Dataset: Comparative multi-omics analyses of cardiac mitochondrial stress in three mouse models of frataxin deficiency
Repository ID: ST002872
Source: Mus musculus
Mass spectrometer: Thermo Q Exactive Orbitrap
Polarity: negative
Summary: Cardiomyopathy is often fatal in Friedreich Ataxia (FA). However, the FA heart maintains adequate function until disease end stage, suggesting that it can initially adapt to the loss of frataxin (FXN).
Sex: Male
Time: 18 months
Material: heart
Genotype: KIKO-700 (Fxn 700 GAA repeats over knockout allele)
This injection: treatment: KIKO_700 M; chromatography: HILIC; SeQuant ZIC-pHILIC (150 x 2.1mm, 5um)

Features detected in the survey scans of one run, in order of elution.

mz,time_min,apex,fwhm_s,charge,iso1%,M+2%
132.868,4.58,2.4e4,28,-,-,-
225.796,4.58,2.3e4,13,-,-,-
160.868,4.58,1.4e4,15,-,-,-
172.098,4.60,7.8e4,29,-,-,-
177.032,4.60,2.3e4,59,-,-,-
112.048,4.60,2.1e4,50,-,-,-
134.865,4.60,1.8e4,21,-,-,-
177.034,4.60,1.7e4,38,-,-,-
217.035,4.60,1.3e4,27,-,-,-
253.093,4.60,1.3e4,11,-,-,-
227.067,4.63,5.6e4,19,-,-,-
163.025,4.63,2.0e4,72,-,-,-
170.011,4.63,1.3e4,55,-,-,-
149.988,4.67,8.2e4,53,-,-,-
263.044,4.67,6.9e4,16,-,-,-
265.041,4.67,2.2e4,19,-,-,-
119.025,4.67,1.4e4,23,-,-,-
287.088,4.69,3.0e4,20,-,-,-
210.044,4.69,1.7e4,13,-,-,-
150.948,4.69,1.4e4,93,-,-,-
183.066,4.72,2.3e4,25,-,-,-
290.063,4.74,2.4e4,17,-,-,-
145.041,4.74,1.4e4,52,-,-,-
154.993,4.74,1.3e4,25,-,-,-
159.041,4.74,1.2e4,26,-,-,-
168.978,4.76,1.4e4,11,-,-,-
222.098,4.78,6.0e4,17,-,-,-
192.103,4.80,3.0e4,25,-,-,-
112.017,4.80,1.6e4,16,-,-,-
151.008,4.80,1.5e4,61,-,-,-
198.054,4.83,9.4e4,15,-,-,-
172.830,4.83,3.0e4,66,-,-,-
132.982,4.83,2.1e4,138,-,-,-
145.999,4.83,1.2e4,14,-,-,-
168.005,4.85,7.4e4,5,-,-,-
200.051,4.85,2.2e4,19,-,-,-
167.021,4.87,2.1e4,33,-,-,-
166.062,4.87,1.3e4,29,-,-,-
151.021,4.89,1.4e4,22,-,-,-
174.829,4.89,1.3e4,28,-,-,-
431.047,4.89,1.3e4,59,-,-,-
146.013,4.91,2.3e4,238,-,-,-
356.964,4.91,1.3e4,9,-,-,-
99.028,4.91,1.3e4,18,-,-,-
203.092,4.91,1.3e4,9,-,-,-
106.981,4.96,1.5e4,42,-,-,-
349.022,4.96,1.5e4,17,-,-,-
168.836,4.98,4.1e4,62,-,-,-
149.946,4.98,2.8e4,34,-,-,-
200.056,4.98,1.4e4,24,-,-,-
291.063,5.00,7.7e4,21,-,-,-
149.988,5.00,7.1e4,31,-,-,-
264.044,5.00,6.9e4,21,-,-,-
170.833,5.00,6.2e4,81,-,-,-
125.900,5.00,2.8e4,10,-,-,-
220.065,5.00,2.7e4,16,-,-,-
290.068,5.00,1.9e4,17,-,-,-
128.031,5.00,1.7e4,9,-,-,-
206.075,5.00,1.6e4,13,-,-,-
154.037,5.00,1.5e4,60,-,-,-
246.078,5.02,2.2e4,17,-,-,-
435.160,5.02,2.0e4,14,-,-,-
232.046,5.02,1.8e4,44,-,-,-
128.018,5.02,1.4e4,51,-,-,-
138.039,5.02,1.3e4,34,-,-,-
288.089,5.05,5.1e4,19,-,-,-
238.087,5.05,4.9e4,20,-,-,-
266.041,5.05,2.4e4,18,-,-,-
413.178,5.05,2.1e4,12,-,-,-
269.081,5.07,1.5e4,16,-,-,-
370.091,5.07,1.2e4,16,-,-,-
109.001,5.09,3.0e4,19,-,-,-
112.056,5.09,1.8e4,18,-,-,-
177.048,5.09,1.6e4,26,-,-,-
119.039,5.09,1.6e4,24,-,-,-
256.996,5.13,1.8e4,39,-,-,-
109.009,5.13,1.6e4,65,-,-,-
365.031,5.13,1.6e4,19,-,-,-
473.182,5.15,3.6e4,14,-,-,-
125.900,5.15,1.8e4,9,-,-,-
140.071,5.15,1.6e4,28,-,-,-
138.031,5.17,3.9e4,26,-,-,-
258.984,5.17,2.0e4,48,-,-,-
250.093,5.17,1.9e4,8,-,-,-
178.978,5.17,1.5e4,84,-,-,-
356.965,5.17,1.4e4,15,-,-,-
249.062,5.17,1.3e4,20,-,-,-
145.999,5.17,1.3e4,10,-,-,-
198.077,5.17,1.3e4,17,-,-,-
87.045,5.20,7.8e4,25,-,-,-
267.066,5.20,1.9e4,17,-,-,-
290.161,5.20,1.8e4,15,-,-,-
230.140,5.20,1.7e4,9,-,-,-
149.947,5.20,1.6e4,14,-,-,-
193.062,5.20,1.5e4,59,-,-,-
115.023,5.20,1.4e4,27,-,-,-
119.025,5.20,1.4e4,18,-,-,-
117.929,5.20,1.3e4,37,-,-,-
277.144,5.20,1.3e4,25,-,-,-
209.045,5.22,4.0e4,16,-,-,-
135.012,5.22,2.7e4,14,-,-,-
188.002,5.22,2.2e4,10,-,-,-
149.977,5.22,1.8e4,69,-,-,-
119.030,5.22,1.5e4,182,-,-,-
226.049,5.22,1.4e4,13,-,-,-
158.118,5.24,5.4e4,17,-,-,-
216.087,5.24,1.7e4,40,-,-,-
114.002,5.24,1.6e4,16,-,-,-
199.098,5.24,1.4e4,9,-,-,-
154.025,5.26,3.8e4,40,-,-,-
208.061,5.26,1.9e4,254,-,-,-
186.150,5.26,1.7e4,13,-,-,-
183.077,5.26,1.4e4,14,-,-,-
188.093,5.28,6.2e4,13,-,-,-
557.257,5.28,3.0e4,10,-,-,-
198.975,5.28,2.7e4,15,-,-,-
351.066,5.28,1.8e4,16,-,-,-
506.081,5.30,1.4e4,15,-,-,-
156.991,5.32,1.1e5,238,-,-,-
408.101,5.32,8.9e4,21,-,-,-
125.900,5.32,3.2e4,10,-,-,-
85.004,5.32,2.5e4,379,-,-,-
237.091,5.32,2.1e4,16,-,-,-
393.092,5.32,1.6e4,13,-,-,-
190.054,5.34,1.2e5,11,-,-,-
134.042,5.34,1.1e5,8,-,-,-
326.084,5.34,7.3e4,16,-,-,-
302.084,5.34,6.9e4,18,-,-,-
302.080,5.34,6.8e4,17,-,-,-
134.051,5.34,6.2e4,13,-,-,-
430.095,5.34,6.1e4,22,-,-,-
309.096,5.34,6.0e4,17,-,-,-
541.172,5.34,4.2e4,22,-,-,-
326.142,5.34,3.7e4,16,-,-,-
122.033,5.34,3.7e4,44,-,-,-
266.101,5.34,3.3e4,15,-,-,-
380.082,5.34,2.7e4,16,-,-,-
169.050,5.34,2.5e4,168,-,-,-
302.043,5.34,2.4e4,19,-,-,-
348.071,5.34,2.3e4,12,-,-,-
152.986,5.34,2.2e4,15,-,-,-
137.967,5.34,2.2e4,52,-,-,-
126.936,5.34,2.0e4,16,-,-,-
116.043,5.34,1.6e4,33,-,-,-
134.061,5.34,1.6e4,8,-,-,-
244.985,5.34,1.6e4,7,-,-,-
457.151,5.34,1.5e4,8,-,-,-
408.114,5.36,1.2e5,18,-,-,-
267.086,5.36,1.1e5,16,-,-,-
118.969,5.36,8.6e4,36,-,-,-
134.006,5.36,4.0e4,12,-,-,-
424.078,5.36,3.6e4,21,-,-,-
204.970,5.36,2.7e4,50,-,-,-
356.121,5.36,2.2e4,15,-,-,-
81.529,5.38,8.7e4,17,-,-,-
107.036,5.38,7.4e4,17,-,-,-
445.147,5.38,5.6e4,10,-,-,-
267.108,5.38,3.7e4,18,-,-,-
125.900,5.38,3.6e4,20,-,-,-
75.518,5.38,2.4e4,17,-,-,-
213.015,5.38,2.0e4,16,-,-,-
209.969,5.38,1.9e4,10,-,-,-
324.048,5.40,7.1e4,19,-,-,-
137.987,5.40,4.6e4,22,-,-,-
305.023,5.40,4.4e4,34,-,-,-
366.014,5.40,3.5e4,22,-,-,-
328.063,5.40,2.8e4,6,-,-,-
304.045,5.40,2.6e4,17,-,-,-
364.067,5.40,2.6e4,21,-,-,-
124.015,5.40,1.9e4,52,-,-,-
490.117,5.40,1.8e4,21,-,-,-
326.094,5.42,1.5e5,18,-,-,-
142.020,5.42,1.4e5,221,-,-,-
384.152,5.42,9.1e4,11,-,-,-
392.088,5.42,7.7e4,15,-,-,-
114.936,5.42,5.8e4,7,-,-,-
302.052,5.42,5.7e4,17,-,-,-
288.072,5.42,4.0e4,13,-,-,-
350.071,5.42,2.9e4,10,-,-,-
409.103,5.42,2.8e4,22,-,-,-
409.117,5.42,2.3e4,11,-,-,-
555.168,5.42,1.9e4,10,-,-,-
170.997,5.42,1.6e4,10,-,-,-
293.176,5.42,1.5e4,13,-,-,-
348.081,5.42,1.3e4,17,-,-,-
118.059,5.44,7.0e4,15,-,-,-
326.267,5.44,5.1e4,16,-,-,-
370.075,5.44,4.8e4,16,-,-,-
134.054,5.44,4.4e4,15,-,-,-
325.961,5.44,3.3e4,7,-,-,-
326.045,5.44,3.2e4,8,-,-,-
126.987,5.44,2.5e4,12,-,-,-
166.025,5.44,2.3e4,229,-,-,-
302.205,5.44,2.2e4,16,-,-,-
155.010,5.44,2.2e4,108,-,-,-
313.091,5.44,2.0e4,10,-,-,-
152.071,5.44,1.4e4,39,-,-,-
134.088,5.46,4.3e4,18,-,-,-
133.992,5.46,3.7e4,12,-,-,-
490.103,5.46,3.0e4,21,-,-,-
191.020,5.46,3.0e4,17,-,-,-
188.035,5.46,1.8e4,8,-,-,-
301.057,5.46,1.6e4,63,-,-,-
212.057,5.46,1.5e4,16,-,-,-
223.020,5.48,1.3e5,41,-,-,-
194.013,5.48,2.8e4,16,-,-,-
263.012,5.48,2.4e4,39,-,-,-
162.982,5.48,1.6e4,10,-,-,-
229.039,5.50,3.3e4,9,-,-,-
406.051,5.50,2.3e4,26,-,-,-
145.014,5.50,1.6e4,16,-,-,-
167.021,5.50,1.6e4,55,-,-,-
119.947,5.52,1.4e5,41,-,-,-
143.991,5.52,9.9e4,53,-,-,-
192.958,5.52,8.7e4,111,-,-,-
219.977,5.52,5.2e4,57,-,-,-
246.981,5.52,3.5e4,52,-,-,-
172.021,5.52,2.8e4,13,-,-,-
196.061,5.52,2.2e4,153,-,-,-
300.010,5.52,1.4e4,12,-,-,-
127.897,5.52,1.4e4,10,-,-,-
253.093,5.52,1.4e4,21,-,-,-
170.024,5.54,8.5e4,15,-,-,-
149.988,5.54,5.7e4,16,-,-,-
154.026,5.54,4.0e4,123,-,-,-
218.049,5.54,3.4e4,18,-,-,-
210.044,5.54,3.3e4,14,-,-,-
194.955,5.54,2.9e4,79,-,-,-
149.985,5.54,2.0e4,17,-,-,-
119.039,5.54,1.5e4,33,-,-,-
138.039,5.54,1.3e4,15,-,-,-
141.067,5.54,1.3e4,13,-,-,-
427.053,5.54,1.3e4,14,-,-,-
301.981,5.56,2.2e4,32,-,-,-
191.046,5.56,1.5e4,95,-,-,-
146.046,5.58,9.4e4,20,-,-,-
197.042,5.58,7.9e4,15,-,-,-
258.984,5.58,2.4e4,28,-,-,-
204.000,5.58,2.2e4,35,-,-,-
153.981,5.58,2.0e4,10,-,-,-
387.026,5.58,1.7e4,11,-,-,-
184.019,5.58,1.6e4,6,-,-,-
144.045,5.58,1.4e4,44,-,-,-
244.985,5.58,1.3e4,15,-,-,-
182.023,5.60,3.5e4,14,-,-,-
195.933,5.60,1.9e4,33,-,-,-
145.041,5.60,1.6e4,85,-,-,-
168.914,5.60,1.5e4,17,-,-,-
166.994,5.60,1.4e4,10,-,-,-
198.041,5.60,1.3e4,27,-,-,-
156.103,5.60,1.3e4,6,-,-,-
310.114,5.63,7.2e4,14,-,-,-
241.035,5.63,1.8e4,41,-,-,-
163.061,5.63,1.3e4,36,-,-,-
150.001,5.65,8.2e4,153,-,-,-
143.054,5.65,1.9e4,156,-,-,-
177.048,5.65,1.5e4,9,-,-,-
166.062,5.65,1.3e4,13,-,-,-
116.043,5.65,1.3e4,49,-,-,-
176.981,5.67,4.0e4,85,-,-,-
188.072,5.67,3.6e4,14,-,-,-
274.962,5.67,3.5e4,31,-,-,-
222.937,5.67,2.1e4,27,-,-,-
463.012,5.67,1.7e4,30,-,-,-
286.003,5.67,1.5e4,25,-,-,-
103.004,5.67,1.5e4,10,-,-,-
338.998,5.67,1.5e4,22,-,-,-
421.001,5.67,1.4e4,21,-,-,-
178.072,5.67,1.3e4,12,-,-,-
284.030,5.67,1.3e4,18,-,-,-
170.833,5.71,1.9e4,25,-,-,-
245.093,5.71,1.5e4,9,-,-,-
100.986,5.71,1.3e4,22,-,-,-
185.155,5.71,1.3e4,35,-,-,-
204.088,5.73,1.4e4,14,-,-,-
149.988,5.76,6.4e4,42,-,-,-
109.000,5.76,3.7e4,18,-,-,-
112.047,5.76,2.4e4,13,-,-,-
128.030,5.76,2.2e4,28,-,-,-
340.987,5.76,1.7e4,26,-,-,-
183.006,5.76,1.7e4,17,-,-,-
150.948,5.76,1.3e4,22,-,-,-
151.008,5.76,1.3e4,36,-,-,-
186.113,5.78,3.9e4,14,-,-,-
94.981,5.78,1.7e4,35,-,-,-
170.082,5.78,1.7e4,80,-,-,-
177.048,5.78,1.6e4,10,-,-,-
111.028,5.78,1.5e4,84,-,-,-
193.062,5.78,1.5e4,44,-,-,-
213.186,5.78,1.3e4,23,-,-,-
383.983,5.78,1.3e4,16,-,-,-
178.087,5.80,5.4e4,14,-,-,-
113.049,5.80,4.5e4,26,-,-,-
146.028,5.80,2.7e4,13,-,-,-
161.010,5.80,2.5e4,93,-,-,-
194.049,5.80,2.5e4,20,-,-,-
141.023,5.80,1.7e4,19,-,-,-
141.012,5.80,1.5e4,20,-,-,-
260.981,5.80,1.5e4,9,-,-,-
197.057,5.80,1.4e4,22,-,-,-
119.976,5.80,1.4e4,28,-,-,-
176.039,5.82,9.9e4,14,-,-,-
144.103,5.82,3.0e4,30,-,-,-
356.965,5.82,2.6e4,23,-,-,-
128.031,5.82,1.9e4,7,-,-,-
159.102,5.82,1.7e4,39,-,-,-
174.023,5.82,1.6e4,10,-,-,-
447.034,5.82,1.4e4,23,-,-,-
441.017,5.82,1.4e4,17,-,-,-
268.140,5.82,1.4e4,9,-,-,-
250.145,5.82,1.4e4,41,-,-,-
112.048,5.84,2.3e4,49,-,-,-
125.900,5.84,1.9e4,16,-,-,-
166.994,5.84,1.7e4,87,-,-,-
132.038,5.84,1.3e4,23,-,-,-
154.037,5.86,1.4e4,14,-,-,-
253.093,5.86,1.3e4,18,-,-,-
363.105,5.89,1.4e4,7,-,-,-
97.041,5.91,1.7e4,115,-,-,-
177.048,5.91,1.5e4,14,-,-,-
147.946,5.91,1.2e4,35,-,-,-
121.004,5.93,2.6e4,154,-,-,-
195.066,5.93,1.3e4,6,-,-,-
109.000,5.95,3.7e4,23,-,-,-
125.900,5.95,2.3e4,19,-,-,-
184.038,5.95,1.6e4,9,-,-,-
234.976,5.95,1.3e4,53,-,-,-
190.072,5.97,2.1e4,15,-,-,-
145.070,5.97,1.4e4,14,-,-,-
202.108,5.99,2.0e4,10,-,-,-
358.148,5.99,1.5e4,9,-,-,-
271.046,5.99,1.3e4,15,-,-,-
148.062,6.02,1.1e5,27,-,-,-
114.936,6.02,7.5e4,153,-,-,-
158.118,6.02,3.9e4,14,-,-,-
132.049,6.02,3.7e4,156,-,-,-
128.030,6.02,2.4e4,14,-,-,-
276.145,6.02,2.1e4,13,-,-,-
127.034,6.02,1.6e4,85,-,-,-
216.124,6.04,3.0e4,15,-,-,-
172.134,6.04,2.6e4,12,-,-,-
177.048,6.04,1.6e4,13,-,-,-
120.066,6.04,1.5e4,23,-,-,-
206.046,6.04,1.4e4,58,-,-,-
460.193,6.04,1.3e4,8,-,-,-
264.145,6.06,2.1e4,20,-,-,-
119.039,6.06,1.6e4,71,-,-,-
301.021,6.08,6.1e4,15,-,-,-
401.051,6.08,3.5e4,15,-,-,-
407.055,6.08,2.5e4,13,-,-,-
383.024,6.08,2.4e4,17,-,-,-
347.047,6.08,2.1e4,15,-,-,-
280.036,6.08,1.7e4,9,-,-,-
410.043,6.08,1.6e4,8,-,-,-
133.992,6.10,1.2e5,17,-,-,-
487.131,6.10,5.8e4,13,-,-,-
289.068,6.10,3.2e4,14,-,-,-
385.074,6.10,3.0e4,17,-,-,-
429.050,6.10,2.6e4,32,-,-,-
341.039,6.10,1.8e4,14,-,-,-
591.116,6.10,1.6e4,6,-,-,-
345.030,6.10,1.5e4,18,-,-,-
423.032,6.10,1.5e4,11,-,-,-
509.113,6.10,1.5e4,10,-,-,-
128.018,6.10,1.5e4,72,-,-,-
144.981,6.10,1.4e4,61,-,-,-
328.040,6.12,3.7e4,15,-,-,-
378.061,6.12,3.4e4,14,-,-,-
483.055,6.12,2.8e4,17,-,-,-
153.056,6.12,1.5e4,83,-,-,-
234.033,6.12,1.4e4,49,-,-,-
203.030,6.12,1.3e4,17,-,-,-
162.982,6.12,1.2e4,6,-,-,-
407.068,6.14,5.7e4,18,-,-,-
200.056,6.14,5.0e4,18,-,-,-
244.059,6.14,3.2e4,18,-,-,-
112.023,6.14,3.1e4,50,-,-,-
243.052,6.14,2.8e4,14,-,-,-
279.023,6.14,2.2e4,17,-,-,-
360.998,6.14,1.8e4,19,-,-,-
279.026,6.14,1.5e4,13,-,-,-
341.084,6.14,1.5e4,10,-,-,-
306.040,6.14,1.4e4,14,-,-,-
119.025,6.14,1.4e4,41,-,-,-
132.038,6.14,1.3e4,10,-,-,-
299.161,6.16,3.9e4,15,-,-,-
109.001,6.16,3.6e4,36,-,-,-
147.066,6.16,3.4e4,24,-,-,-
180.033,6.16,3.3e4,14,-,-,-
168.066,6.16,2.6e4,27,-,-,-
344.073,6.16,1.8e4,17,-,-,-
302.045,6.16,1.5e4,5,-,-,-
228.051,6.19,4.4e4,17,-,-,-
128.040,6.19,2.4e4,62,-,-,-
177.023,6.19,1.5e4,9,-,-,-
201.113,6.19,1.5e4,17,-,-,-
212.002,6.21,1.1e5,20,1,11,-
149.988,6.21,6.3e4,36,-,-,-
273.145,6.21,1.6e4,10,-,-,-
133.041,6.21,1.4e4,46,-,-,-
